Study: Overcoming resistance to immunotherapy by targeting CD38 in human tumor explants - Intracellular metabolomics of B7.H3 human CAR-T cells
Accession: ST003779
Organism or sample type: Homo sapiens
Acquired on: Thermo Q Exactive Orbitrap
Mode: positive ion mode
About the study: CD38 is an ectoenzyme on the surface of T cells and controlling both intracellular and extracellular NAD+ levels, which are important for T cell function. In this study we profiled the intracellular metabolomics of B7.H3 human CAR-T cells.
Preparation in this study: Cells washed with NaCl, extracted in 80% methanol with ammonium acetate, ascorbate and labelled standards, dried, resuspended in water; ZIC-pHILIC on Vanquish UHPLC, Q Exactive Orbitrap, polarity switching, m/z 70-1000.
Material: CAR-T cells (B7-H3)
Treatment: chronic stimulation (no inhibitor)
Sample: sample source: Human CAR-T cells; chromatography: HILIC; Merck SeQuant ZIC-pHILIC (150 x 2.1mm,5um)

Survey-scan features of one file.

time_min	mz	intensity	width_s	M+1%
7.61	285.058	3.3e6	21	11
7.61	156.074	3.1e6	13	-
7.61	127.076	3.0e6	13	-
7.61	136.076	2.8e6	14	9
7.61	115.039	2.7e6	14	8
7.61	165.055	2.3e6	14	-
7.63	145.100	1.6e7	15	-
7.67	187.072	4.6e6	21	8
7.71	189.087	9.5e6	13	7
7.71	118.086	7.6e6	8	-
7.71	171.077	4.1e6	13	9
7.73	162.113	2.6e7	5	-
7.73	217.082	1.2e7	20	9
7.79	202.119	4.9e6	19	-
7.86	162.113	7.9e7	13	7
7.90	146.118	1.1e7	13	8
7.90	170.129	2.1e6	26	10
7.94	89.035	3.8e6	12	-
7.96	171.113	6.4e6	255	-
7.96	234.077	3.6e6	67	-
7.96	236.014	2.4e6	34	-
8.02	118.086	7.9e6	53	-
8.02	230.114	4.1e6	21	11
8.04	274.103	2.5e7	21	11
8.04	156.029	5.7e6	10	7
8.04	175.108	2.3e6	15	9
8.06	155.045	8.3e6	13	7
8.06	195.038	5.9e6	12	7
8.10	112.087	7.3e6	5	-
8.10	140.082	3.8e6	5	-
8.10	137.082	2.8e6	5	-
8.10	151.098	2.6e6	6	-
8.10	124.087	2.5e6	61	-
8.10	126.066	2.4e6	5	-
8.10	154.098	2.0e6	5	-
8.10	73.076	2.0e6	5	-
8.13	229.082	7.5e6	16	-
8.13	104.071	6.2e6	46	-
8.13	219.098	6.1e6	15	10
8.19	168.077	5.0e6	13	7
8.19	261.108	2.8e6	10	12
8.23	232.082	3.7e6	13	11
8.25	172.067	3.5e7	10	-
8.25	166.054	8.8e6	12	6
8.25	154.044	3.3e6	12	-
8.27	106.086	4.5e6	19	5
8.33	225.048	2.3e6	10	9
8.35	185.056	6.1e6	10	8
8.37	203.067	1.8e7	10	7
8.37	187.072	1.5e7	9	8
8.37	167.045	2.6e6	12	15
8.39	180.087	1.3e8	10	6
8.39	214.071	1.8e7	10	10
8.39	74.097	5.1e6	15	5
8.39	162.076	2.2e6	12	-
8.42	178.071	3.4e6	9	6
8.46	104.071	6.2e6	13	-
8.46	258.110	6.1e6	10	10
8.46	277.103	4.2e6	18	-
8.46	250.092	2.2e6	60	-
8.48	217.082	1.6e7	10	8
8.48	155.045	5.9e6	10	7
8.48	275.087	5.7e6	10	12
8.48	298.094	2.5e6	8	10
8.50	244.082	5.2e7	10	11
8.52	132.102	1.3e7	63	6
8.52	114.092	3.6e6	65	-
8.52	143.045	2.3e6	9	-
8.56	212.095	8.1e7	21	7
8.56	274.103	5.1e6	15	11
8.56	239.139	3.9e6	54	12
8.58	319.077	8.4e6	13	13
8.58	258.045	2.1e6	6	-
8.62	202.035	1.2e7	9	8
8.65	236.014	2.4e6	12	9
8.67	219.098	5.4e6	14	9
8.69	192.051	2.9e7	17	7
8.69	174.040	2.2e6	20	7
8.77	713.067	2.2e7	14	8
8.77	711.070	1.7e7	14	10
8.77	717.061	9.8e6	14	6
8.77	709.073	8.9e6	15	8
8.77	499.058	5.4e6	14	-
8.77	338.050	4.9e6	15	-
8.77	446.054	4.8e6	14	-
8.77	444.057	4.3e6	14	-
8.77	497.061	4.0e6	15	-
8.77	501.055	4.0e6	14	-
8.77	340.047	3.8e6	15	-
8.77	448.051	3.4e6	14	-
8.77	336.053	2.5e6	15	-
8.77	707.076	2.2e6	14	6
8.77	285.047	2.2e6	15	-
8.85	164.085	5.4e6	5	-
8.86	104.107	1.4e7	5	-
8.86	233.077	1.2e7	7	6
8.86	107.066	5.2e6	8	-
8.86	187.069	3.2e6	6	-
8.86	215.066	2.7e6	7	10
8.86	203.053	2.3e6	3	-
